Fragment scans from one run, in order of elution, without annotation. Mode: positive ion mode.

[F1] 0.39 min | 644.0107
128.9573 10
135.0008 11
176.0649 37
180.8970 11
203.0518 11
208.8926 13
216.9102 11
226.0454 22
244.8968 9
246.0466 12
247.9799 9
306.8577 12
322.0380 11
324.9366 12
369.1253 11
390.9609 14
407.9084 15
436.8959 10
443.9660 13
467.9481 11
478.9346 15
481.3476 14
491.1365 13
497.7561 10
522.2675 10
554.9061 11
597.1260 13
644.0103 100

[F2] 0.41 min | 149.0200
84.9577 8
87.0241 15
104.0564 42
104.9914 8
105.0401 18
116.9703 4
120.0541 10
121.0632 9
130.9600 5
131.0064 11
132.0899 15
133.0362 8
149.0192 100

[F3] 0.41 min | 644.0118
176.0669 10
234.9815 19
236.9880 11
255.0854 9
258.9245 9
265.2316 6
276.9969 7
280.9608 7
310.0297 9
313.0810 6
333.0209 6
345.9660 8
347.0065 9
369.1273 8
372.9326 10
396.9974 9
404.9937 8
424.9907 11
440.9196 7
463.7938 7
469.9554 9
473.8012 6
473.8875 6
480.0925 7
535.8224 8
552.6970 7
585.9373 8
644.0092 100

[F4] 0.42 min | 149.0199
84.9634 7
102.0920 9
102.9732 7
103.0399 10
104.0537 8
104.9956 8
120.0501 8
130.0509 6
131.0482 6
131.9266 6
133.0316 8
149.0198 100

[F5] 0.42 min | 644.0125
128.0223 10
154.0793 14
187.0864 10
203.0547 42
206.9278 8
208.9486 10
263.0401 9
267.9946 9
270.9579 15
306.8566 11
314.8414 10
338.9240 12
338.9830 11
351.0470 14
378.8545 10
384.0113 10
408.9217 12
426.0160 8
436.0230 11
449.8160 13
450.9478 10
464.7358 8
519.0414 10
548.9652 9
572.0927 13
581.9883 14
588.9023 11
644.0057 100

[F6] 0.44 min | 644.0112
166.9721 11
169.0545 6
181.0063 11
200.0499 7
246.9594 5
269.0027 4
269.0532 7
289.0416 4
308.8545 8
316.9480 6
322.9937 6
347.8997 5
351.9165 7
361.2753 8
363.9879 4
375.9115 5
379.0698 4
387.1045 4
432.0186 4
436.9806 4
447.9824 11
476.9449 5
496.9734 5
504.9064 5
530.1100 6
571.2961 8
608.9480 8
644.0095 100

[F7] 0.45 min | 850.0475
155.0502 5
194.0120 4
226.0516 8
226.9165 4
229.9587 5
234.9913 4
235.9726 4
247.9183 4
247.9354 6
256.9774 5
272.0211 4
301.0615 4
383.1189 4
386.0714 5
408.8645 5
409.9368 5
452.9373 4
471.9586 4
514.8389 4
583.9727 4
623.2307 4
637.8696 4
646.9277 4
675.9808 14
807.9998 100
809.0121 13
810.0201 4
850.0591 7

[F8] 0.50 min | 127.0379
84.9607 54
90.9053 7
108.0461 6
127.0389 100

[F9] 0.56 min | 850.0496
153.9837 6
175.9912 6
176.0653 6
197.1185 4
203.0592 4
205.0686 4
232.9202 5
268.8522 4
274.9791 6
277.9265 4
284.0672 4
299.9286 9
304.9261 4
319.9355 6
389.9397 4
395.0087 5
474.4723 4
484.9807 4
504.0173 6
545.9874 4
584.9877 5
675.9751 10
683.9966 4
693.9785 4
760.1199 4
808.0015 100
808.8509 4
808.9947 16

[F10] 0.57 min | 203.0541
84.9608 18
88.9295 6
90.9470 7
97.9704 10
101.0056 6
101.9673 7
113.0215 6
113.9643 13
116.9510 7
118.9432 21
128.9384 9
132.9731 12
136.9518 11
141.9286 9
141.9588 21
142.9790 8
145.0657 20
159.9703 58
161.0204 9
161.0889 7
162.0074 9
165.9902 9
170.0244 8
176.9852 12
178.9786 9
182.9455 8
184.0696 8
203.0542 100

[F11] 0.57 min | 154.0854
93.0332 10
107.0850 20
111.0320 13
111.0781 18
125.0610 47
126.0944 13
126.9985 9
128.0726 11
132.9764 18
135.1145 16
135.9915 18
136.0453 16
142.0284 18
154.0858 100

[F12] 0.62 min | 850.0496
82.9121 7
149.0203 7
149.9396 6
199.9957 8
203.0504 9
227.0027 9
236.9626 7
242.9371 5
243.0965 11
274.8915 7
338.9252 5
348.9648 5
411.9435 5
431.9395 6
455.9090 5
511.9456 7
522.7732 5
543.9457 5
563.9824 10
635.9659 5
664.0447 7
675.9811 8
677.9523 5
686.8729 7
760.7401 6
807.8884 6
807.9982 100
808.9918 8

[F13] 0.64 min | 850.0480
153.0041 6
164.9629 5
166.9286 9
180.9503 8
212.9773 6
216.9624 5
228.9077 5
234.9164 6
236.9616 6
249.8989 12
263.0745 5
314.9637 6
330.0696 4
369.0108 11
429.5056 5
448.7129 5
451.9301 4
500.7516 11
533.8743 5
553.8997 6
563.9570 7
678.7029 7
684.8670 8
787.1953 12
808.0020 100
809.0117 15
810.0134 10
850.0392 13

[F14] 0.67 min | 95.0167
79.9930 14
95.0159 100

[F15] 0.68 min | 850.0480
182.9718 7
235.9758 5
247.0126 5
249.9042 5
266.9580 5
299.9228 11
321.9289 5
321.9551 8
342.0642 5
360.9309 5
430.0811 6
431.9537 4
452.8306 6
461.9916 5
488.9225 5
543.9611 10
563.9915 6
608.8280 7
675.9980 5
695.9786 7
732.8420 5
798.5587 5
807.9166 7
808.0032 100
808.9935 15
809.9965 11
822.0774 5
850.0519 13

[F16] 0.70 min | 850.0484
134.9408 6
170.9905 7
236.9525 6
247.9381 10
249.0799 7
352.7480 8
359.9567 8
411.9328 6
442.9993 5
449.9615 6
451.9685 5
470.0052 9
512.9430 6
523.9561 6
554.0396 6
561.9684 7
563.9643 13
568.4432 5
568.6795 7
667.8235 6
669.7239 6
684.9269 9
700.0254 8
774.7853 8
807.9976 100
809.0084 35
809.9861 6
850.0482 33

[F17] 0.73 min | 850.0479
161.0197 6
175.9893 8
209.1177 4
212.9141 4
227.9226 6
229.9268 4
245.9364 4
247.9303 13
255.7904 5
298.9843 4
309.2199 4
309.9780 4
319.9355 9
343.9759 5
377.9906 6
408.8089 5
435.8707 4
454.9250 4
523.9568 4
561.9833 4
672.6100 5
702.3918 5
789.8666 4
805.7206 4
808.0012 100
809.0084 10
810.0214 4
850.0594 26

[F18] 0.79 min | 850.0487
175.9920 7
212.9136 5
230.9185 5
236.9558 5
244.9238 5
278.9610 5
299.9236 5
319.9220 5
327.9666 9
342.9176 6
358.8002 5
377.8626 7
430.8955 6
433.0851 5
441.9982 7
452.9503 6
466.7706 9
495.9185 8
532.8345 5
543.9705 7
580.3442 5
659.9816 7
662.8279 5
675.9700 7
748.9130 6
808.0027 100
809.0016 14
850.0458 50

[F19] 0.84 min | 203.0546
84.9592 32
97.9705 24
109.0664 16
113.9659 14
118.9445 81
128.9372 17
131.9756 25
136.9550 14
139.9756 16
141.9604 90
142.0879 12
142.9767 10
143.0033 16
143.9984 16
145.0648 31
159.9692 100
160.9692 21
162.9933 11
163.0235 29
177.9807 13
178.9796 11
179.0029 19
179.9983 12
181.0421 25
183.9872 16
184.9711 12
197.0110 16
203.0583 32

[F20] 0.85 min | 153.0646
79.0546 12
109.1033 8
110.0376 10
110.0593 15
113.9614 7
125.0013 9
125.0631 11
126.0574 10
127.0325 8
128.9890 9
131.9762 13
134.0012 7
135.0054 7
144.1535 5
149.9842 6
153.0658 100

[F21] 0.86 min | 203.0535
84.9596 35
85.0278 11
89.9377 7
90.9462 7
100.9319 17
108.0478 9
116.9837 8
118.9437 25
125.9376 11
136.9514 6
141.9576 22
142.9817 7
143.0100 12
143.0865 7
145.0197 17
145.0668 8
147.0901 14
150.9780 9
157.9931 8
159.9709 100
160.9942 10
162.9682 9
163.0331 13
177.9810 8
178.9805 14
181.0294 13
187.0428 9
203.0515 50

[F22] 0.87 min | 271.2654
84.9593 7
105.0301 12
106.9894 10
111.1202 11
113.9591 7
117.0963 12
120.0844 7
129.1028 10
144.9631 10
164.9826 11
180.9788 7
192.9337 6
193.1260 14
200.0044 16
202.8752 9
211.0087 10
212.9891 9
230.9644 11
235.2155 14
240.9998 14
247.0137 8
256.0319 15
258.9780 7
271.2670 100

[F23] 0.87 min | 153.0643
110.0589 10
111.0464 12
116.9341 9
116.9960 15
125.0046 10
134.0581 5
136.0414 36
136.9870 10
153.0649 100

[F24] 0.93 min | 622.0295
174.9026 2
191.9609 3
229.9558 2
247.9355 3
250.9205 2
267.9464 3
269.9914 2
271.9621 2
285.9508 4
287.9420 3
288.9388 3
290.9274 6
333.9459 2
351.9622 2
380.8320 2
392.9224 2
393.9678 4
415.9721 3
455.9856 5
475.9877 3
477.9968 6
540.0094 14
540.3730 2
541.0099 2
558.0158 3
600.8617 2
613.5295 2
622.0314 100

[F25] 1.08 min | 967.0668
150.9862 7
188.0711 10
209.0800 9
210.0477 10
211.0663 12
216.9522 6
239.0813 7
245.1158 7
247.9278 7
250.9174 9
292.9241 12
321.9347 7
453.9529 7
454.9516 10
526.6843 8
531.7106 7
545.9554 7
548.9681 10
564.0029 6
631.8560 8
691.0669 7
712.3885 8
766.0981 7
778.3134 7
836.1984 7
921.9485 11
922.0060 100
923.0166 28

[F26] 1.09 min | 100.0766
99.0404 11
100.0762 100

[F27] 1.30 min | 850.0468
154.9968 12
175.9901 7
211.1068 11
225.9360 12
247.9322 7
317.9418 7
340.9242 10
352.8793 7
359.9583 9
372.7570 9
379.0329 10
416.7910 8
448.1181 8
479.0648 8
543.9856 10
556.6611 14
563.9598 14
579.3748 8
588.8722 9
669.3708 7
703.9126 9
763.7962 8
782.7877 9
807.9916 100
809.0076 26
809.9990 8
847.8275 7
850.0396 8

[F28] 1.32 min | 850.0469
227.9237 11
229.9239 17
244.9235 6
248.9203 9
250.9068 8
271.0655 9
361.9414 9
422.9737 10
457.8293 8
460.9382 7
470.9659 7
555.1541 7
572.7029 6
607.9497 8
617.9326 11
636.9624 6
640.9635 10
647.4388 10
680.3721 7
699.6057 7
726.6710 8
737.0203 6
807.8615 8
808.0018 100
808.9544 7
809.0040 24
850.0369 12
850.0575 16

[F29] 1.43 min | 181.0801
90.9498 21
97.9678 11
99.0063 7
111.9700 9
113.9633 15
113.9830 9
116.9660 9
138.0694 21
139.9632 5
141.9585 18
148.9775 8
157.9806 10
158.9093 4
159.8807 7
159.9719 100
164.0661 8
165.0482 6
177.9788 6

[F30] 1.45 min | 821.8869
80.9491 16
130.0672 33
161.0180 19
172.0402 16
222.9789 17
227.0029 16
289.9374 17
295.9550 18
297.9882 20
301.9288 26
314.9636 19
321.1086 29
374.9094 21
374.9761 47
384.0324 20
425.8599 21
490.9594 16
507.9247 17
556.8506 21
566.7994 20
602.9126 35
622.0351 34
674.0195 18
730.8179 20
731.8184 16
747.8507 17
803.8776 100
821.8856 24

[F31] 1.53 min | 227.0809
84.0642 15
113.0933 5
113.9631 9
115.9669 14
116.0750 16
125.9892 14
131.9766 24
133.9563 7
143.9733 7
148.8207 7
149.0128 9
149.0597 8
149.9615 11
161.0742 6
163.9381 12
173.0662 11
181.9493 11
182.0567 18
184.0169 10
184.9975 16
186.9627 20
204.9716 7
210.0508 16
216.9898 12
227.0807 100

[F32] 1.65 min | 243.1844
81.0694 4
82.0762 2
102.0920 34
103.0951 3
104.0886 4
114.9899 5
123.1195 3
124.0926 2
129.1036 6
134.9817 3
135.0501 4
141.9603 3
145.9733 4
154.0782 5
161.0123 4
169.0866 6
184.1696 5
185.0427 4
195.1025 3
199.0392 3
200.9907 4
203.1382 4
204.0219 4
214.0623 2
215.1809 3
219.0436 8
237.0789 3
243.1847 100

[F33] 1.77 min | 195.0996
82.9438 3
91.0523 1
100.0821 3
103.0744 1
115.0721 2
123.0438 1
127.0412 3
135.0445 2
137.1009 2
137.1295 3
137.9658 2
138.0658 12
139.8977 1
145.0195 1
146.9532 2
151.1093 2
164.0291 2
169.1436 3
171.0266 2
172.9850 1
175.9914 2
177.0571 2
177.0756 1
177.1056 2
178.0576 2
186.0996 3
188.9413 3
195.0965 100

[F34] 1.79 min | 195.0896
84.0650 1
124.1130 1
137.0554 1
138.0664 19
139.0697 3
140.0759 1
154.1203 1
163.0050 1
170.0535 1
177.0782 3
180.0558 1
188.9601 1
190.9733 1
195.0895 100

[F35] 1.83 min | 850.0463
134.0263 7
223.9409 6
245.9424 6
246.0224 6
248.9148 9
284.1705 8
290.0436 7
312.0560 11
323.0715 6
326.9688 8
386.0926 7
400.8199 7
441.3539 7
449.0761 7
452.9943 6
496.9180 8
512.0596 10
552.9314 7
560.8478 6
564.7150 7
618.2609 8
648.8781 7
675.9798 8
694.0847 6
718.7609 7
728.1851 6
807.9977 100
809.0147 12

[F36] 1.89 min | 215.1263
83.0227 7
115.9776 7
131.9342 5
133.9282 5
152.0764 5
164.0803 8
176.9785 8
178.0604 9
182.0971 7
183.0122 6
193.0018 8
215.1246 100

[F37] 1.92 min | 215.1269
97.1023 13
99.0466 11
122.0710 9
125.9845 12
132.9334 6
150.9410 8
162.0220 7
179.1095 4
183.0297 6
193.0063 5
195.0510 7
197.0436 9
199.1196 6
205.0183 10
215.1289 100

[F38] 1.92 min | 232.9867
79.0568 13
84.9599 15
111.0446 9
136.0324 10
153.0122 12
153.0313 9
157.0899 16
162.0177 14
181.0409 14
189.9272 12
227.9460 7
232.9861 100

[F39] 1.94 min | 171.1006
104.0092 13
112.9586 11
112.9930 12
114.8904 8
119.0592 16
120.9574 6
123.0760 17
128.1041 9
137.0593 14
146.0574 12
146.9971 7
149.9420 12
150.0045 15
159.0623 16
160.0635 19
171.1003 100

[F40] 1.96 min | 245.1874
86.0967 100
87.1028 4
97.9706 5
113.9663 4
132.1008 18
150.0982 4
172.1029 4
178.9986 2
181.0159 4
181.0376 6
183.1030 6
190.9296 6
199.0290 7
202.9947 8
209.1259 8
211.0972 4
216.8847 2
228.1681 6
233.1320 5
236.1124 6
239.0754 4
245.1898 64

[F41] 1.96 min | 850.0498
138.0649 6
152.9990 6
153.0260 6
172.0524 7
173.9864 7
227.9305 21
232.9872 18
236.9626 12
268.9417 6
269.9394 6
339.9372 7
421.0010 7
434.1064 6
438.0333 8
442.9771 10
447.0026 6
451.9508 13
472.9953 7
545.1010 8
566.9977 7
583.9760 6
599.0151 6
646.9556 8
656.0267 7
675.9861 13
808.0007 100
809.0046 22
850.0538 10

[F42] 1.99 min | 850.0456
175.9910 7
203.0686 9
232.9895 74
233.9961 8
245.9393 11
268.9731 8
276.9677 7
312.9092 8
319.9384 10
334.9371 14
360.9341 8
405.9516 9
418.9853 9
431.9617 10
442.9859 27
454.9760 7
471.9391 8
473.0034 14
543.9525 25
583.9718 9
615.9686 10
675.9845 19
695.9869 10
739.1252 11
795.3828 8
808.0018 100
808.0724 17
850.0560 34

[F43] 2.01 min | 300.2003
81.0724 19
85.0678 14
95.0332 8
97.0965 12
99.0434 21
115.0364 22
123.1176 15
123.1400 15
130.0893 11
133.0992 11
143.0941 25
145.0494 12
159.0735 17
176.0925 12
185.1769 14
193.1427 59
194.1325 14
198.9681 13
216.1203 9
232.9922 12
238.1577 9
245.0772 15
245.1546 15
251.1605 10
257.2450 12
267.1295 16
298.3312 13
300.1994 100

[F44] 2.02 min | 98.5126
77.9975 27
87.0052 100
88.0255 35
96.0102 32

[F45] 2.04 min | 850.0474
146.0542 8
155.0001 7
167.0707 8
212.9162 8
237.1145 11
245.9439 7
299.9216 10
319.9058 7
319.9395 10
323.9591 8
411.9402 7
424.9420 10
431.9459 9
433.9455 7
479.0067 8
486.9070 8
523.9681 7
574.0174 8
605.1153 7
618.1998 8
640.1080 7
655.9869 8
687.6406 8
697.0813 8
715.1918 8
807.9988 100
809.0095 23
850.0398 18

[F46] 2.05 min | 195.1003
80.9502 10
98.9840 17
106.9922 10
107.0497 23
113.9408 15
126.9690 20
130.0444 17
135.0479 16
137.9682 16
138.0663 39
144.0553 12
146.9625 16
153.0146 7
153.9699 15
154.9923 13
155.9679 12
157.0279 17
160.9082 17
169.0855 12
177.0978 24
184.9731 14
188.9632 22
193.1327 10
195.0983 100

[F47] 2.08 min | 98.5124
82.9987 14
86.9111 15
87.0051 100
96.0079 33
97.0085 16

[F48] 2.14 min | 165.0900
79.0541 12
95.0879 12
103.0252 11
104.0116 15
122.0175 11
125.9856 8
128.0750 12
141.9895 9
147.0658 15
165.0908 100

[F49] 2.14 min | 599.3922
102.0823 8
102.0984 9
120.0741 8
159.0643 19
180.9057 10
202.1069 16
207.1254 7
232.0927 8
247.0871 8
290.9923 11
296.8499 10
298.2062 12
312.1686 10
364.9495 8
382.0068 10
383.0006 9
385.2760 9
392.8769 9
399.1692 7
444.7813 7
478.9949 8
498.4982 7
515.9502 7
540.4915 14
550.2879 9
553.0240 9
583.8697 11
599.3934 100

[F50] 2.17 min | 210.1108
86.0959 11
98.9756 7
105.0316 7
121.0172 6
126.9788 6
127.0010 3
133.1022 4
144.9625 5
145.0898 6
147.1172 5
147.9692 5
149.0189 3
153.0219 9
153.0564 3
157.8905 3
161.0867 4
164.0699 5
174.9830 5
177.9817 6
180.0779 4
183.1505 4
186.9286 5
187.1129 7
188.0131 7
191.0663 7
204.0248 4
210.1127 100

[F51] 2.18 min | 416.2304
89.0511 12
123.1179 11
124.1193 12
158.9258 15
188.0594 16
202.1052 41
203.1090 22
208.0888 9
212.0894 16
216.1242 74
232.0934 11
232.1842 11
265.1695 14
279.9941 13
299.9926 12
304.0812 15
310.0283 13
331.2104 31
337.2105 25
342.0654 20
345.2173 14
349.0001 11
354.9598 12
359.2325 23
360.9211 12
374.9238 11
376.0262 15
416.2319 100

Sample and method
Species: Homo sapiens
Acquired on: maXis 4G
Preparation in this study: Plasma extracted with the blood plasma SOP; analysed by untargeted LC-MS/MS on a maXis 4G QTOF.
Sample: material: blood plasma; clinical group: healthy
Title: Nobel twin study blood plasma
MassIVE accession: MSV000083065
